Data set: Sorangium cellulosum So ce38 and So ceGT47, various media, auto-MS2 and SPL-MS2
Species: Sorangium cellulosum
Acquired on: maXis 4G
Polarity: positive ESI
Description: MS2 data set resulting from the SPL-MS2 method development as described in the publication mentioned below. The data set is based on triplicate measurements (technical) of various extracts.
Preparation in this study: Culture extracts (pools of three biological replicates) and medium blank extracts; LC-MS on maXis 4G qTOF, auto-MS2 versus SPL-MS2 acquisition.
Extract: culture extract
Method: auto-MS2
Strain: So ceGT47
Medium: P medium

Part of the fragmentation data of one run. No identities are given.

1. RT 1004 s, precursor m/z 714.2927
285.2562 258
302.2841 115
304.2990 217
348.3252 245
554.5281 379
555.5311 165
556.5092 110
556.5433 261
572.5373 999
573.5414 340
574.5227 253
574.5524 473
575.5198 108
575.5577 266

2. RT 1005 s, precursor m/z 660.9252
173.0212 129
261.2582 97
263.2729 100
279.2677 415
280.2693 96
281.2837 89
377.2439 80
395.2552 371
396.2586 112
521.4909 328
522.4940 93
617.4886 999
618.4919 365
619.4954 85

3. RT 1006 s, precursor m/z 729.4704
285.2568 195
302.2843 183
362.3029 58
364.3193 245
568.5070 117
568.5397 57
569.5101 55
570.5231 333
571.5262 178
586.5178 226
587.5212 66
588.5331 999
589.5366 409
590.5417 99

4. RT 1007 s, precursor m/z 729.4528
285.2574 290
302.2833 141
364.3198 299
550.4980 79
568.5054 176
569.5133 72
570.5217 428
571.5256 134
572.5289 94
586.5156 206
587.5218 97
588.5333 999
589.5369 392
590.5416 140

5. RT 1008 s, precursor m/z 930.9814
510.3564 86
570.3394 164
571.3400 90
572.3576 163
573.3607 113
586.3339 85
588.5345 91
834.5161 134
894.5876 152
895.5811 89
912.5941 999
913.6011 686
914.6049 242
927.7266 96

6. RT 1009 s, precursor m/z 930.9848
439.2860 102
552.3309 98
568.3245 119
570.3417 150
572.3574 103
573.3591 127
588.3535 115
650.5109 202
660.5301 151
816.5042 126
894.5933 167
912.5989 999
913.5990 492
914.6082 147

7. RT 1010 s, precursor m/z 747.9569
209.1893 56
283.2431 62
300.2700 58
318.2790 173
319.2797 51
552.5110 150
570.5230 999
571.5238 532
572.5280 135
575.5005 56
588.5324 968
589.5374 449
590.5382 136
711.5400 55

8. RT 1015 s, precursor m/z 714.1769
285.2568 176
302.2847 209
304.3007 170
348.3258 247
554.5276 500
555.5300 284
556.5092 119
556.5411 196
572.5386 999
573.5417 503
574.5169 141
574.5508 275
575.5199 89
575.5554 125

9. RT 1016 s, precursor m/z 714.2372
207.2118 82
285.2565 140
302.2841 173
304.2990 153
348.3258 141
554.5278 377
555.5306 240
556.5424 123
557.5456 93
572.5379 999
573.5412 486
574.5201 112
574.5499 288
575.5562 108

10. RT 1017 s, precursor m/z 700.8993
279.2679 68
304.3002 72
306.2794 64
309.2767 46
334.3111 45
540.5148 73
558.5224 158
559.5077 999
560.5112 340
561.5191 156
572.5406 111
573.5402 53
574.5202 43
623.7429 44

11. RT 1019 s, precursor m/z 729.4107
285.2572 216
286.2607 79
302.2838 187
364.3195 193
550.4967 101
568.5084 142
569.5109 88
570.5217 507
571.5266 216
586.5171 267
587.5208 129
588.5337 999
589.5365 426
590.5403 95

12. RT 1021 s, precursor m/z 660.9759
173.0204 176
263.2726 168
279.2677 387
280.2715 128
281.2856 155
395.2540 396
396.2537 150
519.5087 121
521.4930 608
522.4951 161
617.4889 999
618.4910 489
619.4929 117
650.5087 202

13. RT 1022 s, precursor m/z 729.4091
207.2107 80
285.2574 217
286.2614 165
302.2835 146
362.3058 105
364.3199 165
568.5056 161
570.5220 452
571.5254 165
586.5169 356
587.5211 201
588.5338 999
589.5365 495
590.5377 130

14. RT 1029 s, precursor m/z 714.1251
285.2562 102
302.2838 156
304.2989 107
348.3260 200
509.4910 67
554.5272 383
555.5323 180
556.5433 80
572.5390 999
573.5412 431
574.5180 105
574.5518 204
575.5576 75
576.5320 57

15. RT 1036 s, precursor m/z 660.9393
173.0209 140
261.2565 104
279.2675 361
280.2704 147
281.2822 106
297.2787 178
395.2542 393
519.5111 97
521.4907 393
522.4933 138
617.4880 999
618.4913 394
619.4928 129
650.5131 89

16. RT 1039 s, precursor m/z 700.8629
279.2675 46
280.2682 46
306.2774 42
332.2924 43
334.3097 105
395.2555 76
540.5115 135
542.5241 133
547.5038 70
558.5204 151
559.5075 999
560.5110 432
561.5181 231
562.5222 78

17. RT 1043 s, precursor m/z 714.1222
207.2106 67
285.2570 108
302.2836 156
304.2987 62
341.3056 75
348.3250 145
509.4900 78
554.5273 402
555.5306 154
556.5402 80
572.5382 999
573.5416 406
574.5501 191
712.5641 100

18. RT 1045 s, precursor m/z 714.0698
285.2571 104
302.2831 174
304.3000 90
341.3031 56
348.3249 204
554.5272 384
555.5311 145
556.5399 84
572.5383 999
573.5413 454
574.5491 187
575.5561 60
576.5356 77
712.5599 61

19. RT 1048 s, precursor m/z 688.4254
173.0222 31
237.2208 38
238.2229 43
263.2371 39
306.2795 66
384.2536 26
395.2505 46
531.4772 43
547.5073 999
548.5093 371
549.5134 139
686.5446 43

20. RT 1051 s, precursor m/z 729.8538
207.2101 88
285.2571 282
302.2845 125
303.2893 84
364.3187 139
569.5041 86
570.5222 382
571.5236 226
586.5179 198
586.5465 114
587.5198 112
588.5330 999
589.5359 378
590.5408 134

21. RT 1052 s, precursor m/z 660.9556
180.0411 112
261.2559 143
263.2736 145
279.2684 439
280.2670 175
297.2787 129
395.2555 413
396.2574 112
521.4909 229
617.4892 999
618.4918 477
619.4930 239
650.5086 259
651.5096 114

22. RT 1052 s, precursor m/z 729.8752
285.2570 279
302.2833 174
364.3189 193
568.5063 120
570.5219 382
571.5265 175
572.5348 92
586.5165 182
587.5213 79
588.5333 999
589.5356 322
590.5399 110
711.5430 91
726.5805 80

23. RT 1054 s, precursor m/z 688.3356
279.2686 67
306.2800 91
395.2515 76
531.4750 82
547.5076 999
548.5104 337
549.4850 114
549.5112 90
550.4923 98
650.5085 89
651.5110 59
660.5320 113
661.5369 87
686.5512 65

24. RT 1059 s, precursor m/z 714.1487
207.2105 69
302.2841 138
304.3007 90
348.3254 180
509.4897 99
554.5279 491
555.5328 170
556.5414 96
572.5389 999
573.5420 406
574.5504 204
575.5558 107
576.5322 66
695.5487 60

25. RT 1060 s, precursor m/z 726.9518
250.1441 198
285.2570 206
302.2835 163
364.3195 190
365.3232 149
568.5062 133
570.5226 416
571.5261 102
572.5358 122
586.5162 214
586.5530 198
587.5214 98
588.5325 999
589.5375 366

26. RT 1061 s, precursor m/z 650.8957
268.2635 99
283.2625 25
383.2548 29
509.4922 999
510.4952 387
511.4990 104
512.4964 24

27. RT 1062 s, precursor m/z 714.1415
207.2109 62
285.2574 102
302.2833 190
304.2992 80
348.3250 134
509.4900 83
554.5273 458
555.5308 198
556.5378 128
572.5377 999
573.5415 529
574.5494 228
575.5562 94
576.5325 75

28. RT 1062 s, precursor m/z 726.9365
250.1410 158
285.2573 423
302.2836 225
364.3198 217
568.5042 121
569.5103 133
570.5213 448
571.5234 156
572.5371 154
573.5421 155
586.5175 369
587.5187 185
588.5333 999
589.5352 485

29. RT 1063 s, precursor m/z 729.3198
285.2570 89
302.2840 159
364.3197 132
570.5229 313
571.5266 106
586.5189 114
586.5535 100
588.5335 999
589.5362 377
590.5446 98
650.5118 86
711.5352 69
726.5783 652
727.5828 774

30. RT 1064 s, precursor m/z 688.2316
211.2409 53
249.2573 36
280.2654 37
305.2822 76
306.2786 107
307.2820 35
383.2581 37
395.2553 49
396.2623 58
547.5067 999
548.5080 390
549.5157 102
588.5330 40
686.5576 91

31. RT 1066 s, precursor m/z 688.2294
226.0634 46
249.2585 61
277.2524 46
280.2681 58
294.2783 74
306.2769 79
307.2933 54
395.2564 138
547.5067 999
548.5093 554
549.5123 97
617.4941 125
643.5056 64
686.5599 54

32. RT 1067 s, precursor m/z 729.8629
207.2111 92
285.2568 186
286.2699 80
302.2838 143
364.3198 155
570.5214 371
571.5273 185
572.5341 68
586.5158 139
586.5538 64
588.5320 999
589.5359 385
590.5399 171
711.5417 76

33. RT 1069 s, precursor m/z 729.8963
285.2567 288
302.2862 122
304.2995 115
364.3211 212
365.3228 86
570.5214 436
571.5236 160
586.5178 188
586.5538 162
587.5168 192
588.5316 999
589.5373 405
590.5444 187
617.4847 90

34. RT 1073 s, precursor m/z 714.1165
207.2119 59
285.2574 150
302.2845 193
304.2991 87
348.3253 200
349.3280 62
509.4919 53
554.5271 457
555.5302 179
556.5414 146
572.5385 999
573.5411 361
574.5506 161
575.5552 66

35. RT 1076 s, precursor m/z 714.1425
285.2567 106
302.2830 118
303.2870 58
304.3002 76
348.3253 200
509.4915 84
554.5278 410
555.5322 190
556.5412 116
572.5391 999
573.5417 379
574.5515 243
576.5364 56
695.5481 60

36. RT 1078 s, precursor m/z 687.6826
267.2721 71
279.2649 92
309.2433 60
395.2542 157
547.5068 999
548.5101 274
549.4899 92
549.5109 82
636.5315 54
644.5038 53
650.5113 140
651.5142 57
660.5305 124
673.1741 71

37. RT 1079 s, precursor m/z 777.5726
283.2398 58
318.2783 132
466.7969 52
568.5059 216
569.5114 135
586.5170 713
587.5220 259
588.5232 88
604.5283 999
605.5325 409
606.5366 84
618.5464 76
684.4911 54
727.5312 60

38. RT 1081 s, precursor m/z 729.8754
285.2567 273
302.2820 127
364.3198 264
570.5228 432
571.5272 190
572.5319 121
586.5176 147
586.5500 181
587.5244 123
587.5561 99
588.5338 999
588.5694 220
589.5371 382
590.5439 176

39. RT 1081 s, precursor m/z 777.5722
229.1969 51
283.2442 167
318.2780 98
568.5078 248
569.5106 53
573.5430 54
584.4978 67
586.5173 999
587.5224 338
588.5280 99
604.5289 857
605.5311 587
606.5302 115
727.5398 54

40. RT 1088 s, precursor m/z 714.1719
207.2114 70
285.2575 115
302.2847 144
304.3004 127
348.3249 251
349.3280 72
509.4883 89
554.5271 391
555.5317 166
556.5415 137
572.5378 999
573.5413 405
574.5502 294
575.5547 100

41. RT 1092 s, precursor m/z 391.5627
149.0235 999
150.0255 176
167.0338 359

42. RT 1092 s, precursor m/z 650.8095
211.2421 51
225.2214 38
268.2650 139
269.2681 32
283.2636 25
426.2923 26
509.4913 999
510.4948 422
511.4973 75
608.4758 26

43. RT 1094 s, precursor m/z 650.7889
211.2433 27
225.2220 27
268.2642 102
269.2664 31
283.2634 44
383.2532 44
509.4916 999
510.4950 432
511.4968 93

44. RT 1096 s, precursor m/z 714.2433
239.2362 85
285.2580 152
302.2850 210
303.2864 65
348.3245 268
554.5276 517
555.5309 224
556.5389 171
572.5379 999
573.5425 531
574.5530 308
575.5019 107
575.5558 101
695.5471 64

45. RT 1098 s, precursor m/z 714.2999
239.2369 71
285.2587 126
302.2838 143
304.2981 130
348.3264 195
349.3286 74
554.5273 455
555.5318 237
556.5430 162
572.5381 999
573.5412 411
574.5515 353
575.5023 123
575.5570 116

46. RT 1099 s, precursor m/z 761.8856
318.2789 102
552.5112 133
553.5142 95
570.5216 665
571.5258 441
572.5308 94
588.5336 999
589.5370 416
590.5386 134
602.5130 71
603.5514 74
618.5400 72
620.5231 145
711.5415 78

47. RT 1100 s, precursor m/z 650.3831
211.2429 30
267.2687 35
268.2634 103
269.2850 39
285.2778 29
293.0960 27
338.3402 38
356.0096 27
509.4917 999
510.4952 308
511.4964 28
605.4873 48
606.4883 34
648.5265 48

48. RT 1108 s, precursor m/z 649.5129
211.2423 45
243.2311 42
267.2658 33
268.2619 121
269.2827 177
270.2914 54
279.2695 56
383.2527 66
395.2568 45
509.4922 999
510.4948 371
511.5006 52
605.4886 278
606.4943 95

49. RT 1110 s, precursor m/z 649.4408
173.0217 53
211.2416 58
268.2635 99
269.2829 231
279.2678 89
285.2777 67
365.2444 67
395.2577 49
509.4908 999
510.4924 304
511.4972 80
605.4885 261
606.4913 85
622.5168 100

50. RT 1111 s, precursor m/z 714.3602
285.2583 141
302.2848 191
304.3002 142
348.3250 254
349.3287 78
554.5280 490
555.5309 284
556.5422 250
572.5386 999
573.5411 494
574.5527 536
575.5566 202
576.5347 77
695.5459 83

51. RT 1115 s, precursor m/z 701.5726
279.2654 99
304.2992 436
305.3022 95
334.3101 345
335.3117 73
542.5277 492
543.5350 338
558.5264 116
559.5065 511
560.5383 999
561.5302 543
562.5297 294
563.5263 69
683.5461 93

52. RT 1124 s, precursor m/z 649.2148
211.2416 71
261.2557 75
268.2630 71
269.2823 341
279.2692 92
297.2790 65
383.2547 158
395.2525 89
509.4901 999
510.4939 384
605.4875 404
606.4890 220
607.5005 68
622.5183 77

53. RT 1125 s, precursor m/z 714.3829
285.2576 132
286.2600 100
302.2836 123
304.2991 231
348.3266 248
554.5278 457
555.5318 185
556.5421 460
557.5480 118
572.5383 999
573.5401 488
574.5524 707
575.5573 231
576.5638 93

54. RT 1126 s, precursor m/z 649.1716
173.0183 57
268.2632 93
269.2848 278
279.2670 155
285.2780 170
383.2543 202
509.4913 999
510.4951 199
511.4942 66
547.5106 63
605.4899 445
606.4907 162
622.5162 183
623.5173 112

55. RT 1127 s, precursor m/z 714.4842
285.2577 160
302.2846 209
304.3004 355
305.3035 112
348.3257 289
554.5280 468
555.5319 184
556.5438 377
557.5471 148
572.5379 999
573.5419 438
574.5529 723
575.5558 315
576.5377 99

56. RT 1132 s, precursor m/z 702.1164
223.0639 262
281.0505 246
304.2999 230
334.3097 190
341.0168 331
355.0693 999
356.0703 253
371.1016 348
429.0878 177
542.5275 398
559.5073 492
560.5380 675
561.5216 654
562.5300 273

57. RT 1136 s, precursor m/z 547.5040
280.2639 145
293.2110 90
408.3474 57
409.3451 54
545.3684 65
545.4550 76
547.5048 999

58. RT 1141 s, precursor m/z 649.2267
225.2207 57
269.2844 293
270.2875 93
279.2679 162
281.2817 61
285.2804 61
383.2517 111
395.2555 95
509.4910 999
510.4947 458
511.4951 65
605.4890 363
606.4916 124
607.5000 66

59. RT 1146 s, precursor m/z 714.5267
285.2581 157
302.2834 210
304.3002 369
348.3243 339
554.5278 348
555.5317 167
556.5417 478
557.5438 343
570.4835 160
572.5392 999
573.5419 469
574.5548 700
575.5007 227
575.5565 325

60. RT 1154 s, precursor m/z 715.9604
285.2581 80
304.2990 338
305.3006 155
348.3255 246
349.3306 148
554.5240 114
556.5436 656
557.5505 211
572.5380 330
573.5423 179
574.5546 999
575.5577 402
576.5645 122
697.5689 130

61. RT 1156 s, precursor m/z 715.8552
304.2990 414
305.3039 91
348.3244 253
349.3281 123
554.5257 138
555.5320 118
556.5440 525
557.5466 246
572.5387 273
573.5386 138
574.5538 999
575.5575 432
576.5565 111
654.5225 87

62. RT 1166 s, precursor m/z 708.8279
495.2622 446
496.2662 89
497.2732 65
551.3274 878
552.3293 301
553.3314 63
572.5358 64
574.5554 81
607.3891 999
608.3916 481
609.3944 115
663.4521 880
664.4551 430
665.4553 147

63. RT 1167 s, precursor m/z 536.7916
280.2639 313
281.2659 169
282.2791 999
283.2636 66
283.2824 238
284.2651 26
284.2848 30
298.2737 245
299.2748 47
300.2882 422
301.2915 88

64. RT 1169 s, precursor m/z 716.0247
285.2574 79
304.2993 484
305.3052 81
339.2879 103
348.3261 277
536.5035 75
556.5433 582
557.5463 304
572.5381 102
574.5535 999
575.5014 182
575.5578 378
576.5611 72
697.5603 110

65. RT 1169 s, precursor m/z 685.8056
305.2876 109
401.3137 105
543.4769 97
547.5052 223
553.3304 161
556.5438 120
574.5531 298
575.5600 156
609.3947 105
665.4465 112
666.4620 122
683.5679 999

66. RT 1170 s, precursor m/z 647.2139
269.2829 136
279.2684 123
280.2609 157
383.2516 52
505.3986 54
505.4605 999
506.4626 374
507.4657 114
509.4916 252
510.4935 78
601.4499 95
605.4884 110
606.4926 62
645.4926 97

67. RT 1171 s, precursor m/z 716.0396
304.2999 484
305.3017 96
339.2888 98
348.3247 347
349.3293 101
554.5281 94
556.5433 583
557.5459 311
572.5366 99
574.5537 999
575.5005 352
575.5570 453
576.5042 144
576.5607 242

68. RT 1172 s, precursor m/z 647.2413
269.2831 48
279.2688 48
285.2757 37
323.2978 58
505.4597 999
506.4628 414
507.4670 142
509.4922 131
574.5549 64
602.4519 61
605.4871 82
606.4933 46
645.4935 47

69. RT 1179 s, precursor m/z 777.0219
223.0630 183
267.0000 162
281.0505 434
297.0812 269
341.0181 359
342.0176 164
355.0694 999
356.0692 325
357.0659 180
371.1004 482
372.1018 153
429.0867 330
430.0862 175
445.1200 151

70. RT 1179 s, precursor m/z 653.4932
371.2422 32
509.4898 139
510.4932 57
653.4939 999

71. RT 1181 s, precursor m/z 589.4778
270.2769 93
285.2567 63
302.2838 159
303.2651 55
303.2876 71
320.2951 77
496.7769 55
587.4640 119
587.5311 58
589.4783 999

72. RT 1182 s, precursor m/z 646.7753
251.2346 60
269.2827 59
280.2643 86
285.2797 57
323.2944 81
395.2575 52
505.4603 999
506.4643 321
507.4657 68
509.4901 83
602.4508 46
605.4864 101
606.4846 38
644.4944 60

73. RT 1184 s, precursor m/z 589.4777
270.2814 138
285.2584 105
302.2831 195
303.2679 73
306.2744 53
307.2885 58
320.2937 157
323.3047 50
531.4760 65
572.5347 53
574.5432 46
587.4638 137
589.4772 999

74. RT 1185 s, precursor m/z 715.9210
304.2995 385
305.3039 81
339.2886 91
348.3258 254
556.5440 665
557.5452 351
572.5052 93
572.5361 126
573.5125 91
574.5544 999
575.4992 133
575.5589 458
576.5624 122
697.5604 134

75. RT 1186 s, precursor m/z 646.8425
281.2823 74
367.2198 76
505.4599 999
506.4615 389
507.4690 98
509.4943 132
510.4985 84
531.4781 61
601.4569 69
602.4575 62
605.4911 122
615.0114 84
644.5015 95

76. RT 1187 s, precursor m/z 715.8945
287.2732 75
304.3001 401
348.3251 273
349.3297 68
556.5424 436
557.5473 281
572.5345 92
574.5533 999
575.5026 83
575.5587 341
576.5049 113
576.5597 88
654.5183 76
672.4883 68

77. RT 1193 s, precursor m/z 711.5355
285.2583 50
304.3000 86
348.3237 54
554.5310 39
556.5438 168
572.5014 61
572.5405 56
573.5329 32
574.5551 312
575.5579 99
654.5219 34
664.4505 34
672.4953 48
711.5370 999

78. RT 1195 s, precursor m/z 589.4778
285.2593 37
302.2835 71
303.2863 37
304.3009 38
320.2922 29
572.5368 29
586.5162 24
587.4614 74
587.5377 98
589.4792 999

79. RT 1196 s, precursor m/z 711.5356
285.2586 35
304.2981 90
348.3238 97
349.3271 32
554.4914 35
556.5440 246
557.5472 64
572.5040 96
572.5388 77
574.5540 458
575.5574 93
589.4749 58
697.5609 32
711.5365 999

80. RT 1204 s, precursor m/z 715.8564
304.3004 366
305.3036 87
348.3264 283
349.3278 85
556.5437 490
557.5472 190
558.5540 66
572.5002 78
572.5343 71
573.5065 69
574.5544 999
575.5569 389
576.5615 92
697.5641 79

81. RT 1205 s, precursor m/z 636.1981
211.2402 59
225.2207 53
268.2622 64
269.2841 542
270.2870 49
285.2779 219
383.2569 58
493.4599 999
494.4623 299
495.4653 187
531.4796 119
593.4883 348
594.4911 152
595.4949 55

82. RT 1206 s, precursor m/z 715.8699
287.2705 78
304.2996 331
305.3033 98
348.3255 169
556.5432 620
557.5490 250
558.5493 45
572.5037 73
572.5356 129
574.5538 999
575.5573 377
576.5600 99
654.5203 63
697.5647 54

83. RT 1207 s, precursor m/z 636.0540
211.2421 71
241.2506 71
268.2617 105
269.2847 468
270.2870 151
285.2778 199
365.2423 78
383.2559 112
493.4603 999
494.4642 410
495.4641 118
593.4896 407
594.4983 86
634.4785 71

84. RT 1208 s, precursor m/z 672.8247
278.2451 72
279.2685 59
306.2773 47
311.2553 47
395.2538 34
493.4596 45
494.4744 37
531.4756 999
532.4788 367
533.4517 32
533.4824 141
535.5020 38
601.4808 37
633.5076 36

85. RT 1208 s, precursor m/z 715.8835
270.2788 62
304.2994 380
305.3040 84
348.3249 311
531.4735 89
556.5435 529
557.5463 260
558.5483 78
572.5387 102
573.5093 62
573.5383 62
574.5540 999
575.5591 424
576.5628 107

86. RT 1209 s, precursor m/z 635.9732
241.2507 72
268.2668 106
269.2838 440
270.2854 178
285.2769 159
365.2446 62
383.2560 124
493.4598 999
494.4625 440
495.4657 101
495.5145 57
593.4888 289
594.4911 154
595.4928 60

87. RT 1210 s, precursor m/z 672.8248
245.2266 41
278.2487 36
280.2599 45
306.2757 44
311.2569 64
410.2760 35
493.4612 47
531.4763 999
532.4785 254
533.4857 112
534.4534 37
534.4925 46
627.4706 38

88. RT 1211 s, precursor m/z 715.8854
304.3002 416
348.3260 215
531.4764 75
556.5430 544
557.5469 244
558.5512 60
572.5037 107
572.5359 67
573.5412 66
574.5542 999
575.4962 63
575.5582 486
576.5579 77
654.5204 68

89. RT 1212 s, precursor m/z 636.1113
268.2647 203
269.2840 704
270.2891 166
283.2625 65
285.2780 136
303.2891 71
361.3192 58
383.2539 146
493.4605 999
494.4637 425
495.5089 70
496.4694 62
593.4901 455
594.4961 144

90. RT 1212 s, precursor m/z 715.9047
287.2731 66
304.2997 330
305.3017 125
348.3252 252
554.5285 93
556.5430 495
557.5457 410
572.5028 84
572.5378 117
574.5543 999
575.5076 75
575.5575 474
576.5657 132
697.5618 71

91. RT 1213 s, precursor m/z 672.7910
235.2058 47
277.2530 33
278.2477 36
279.2713 38
531.4760 999
532.4777 323
533.4868 232
574.5546 98
575.5563 65
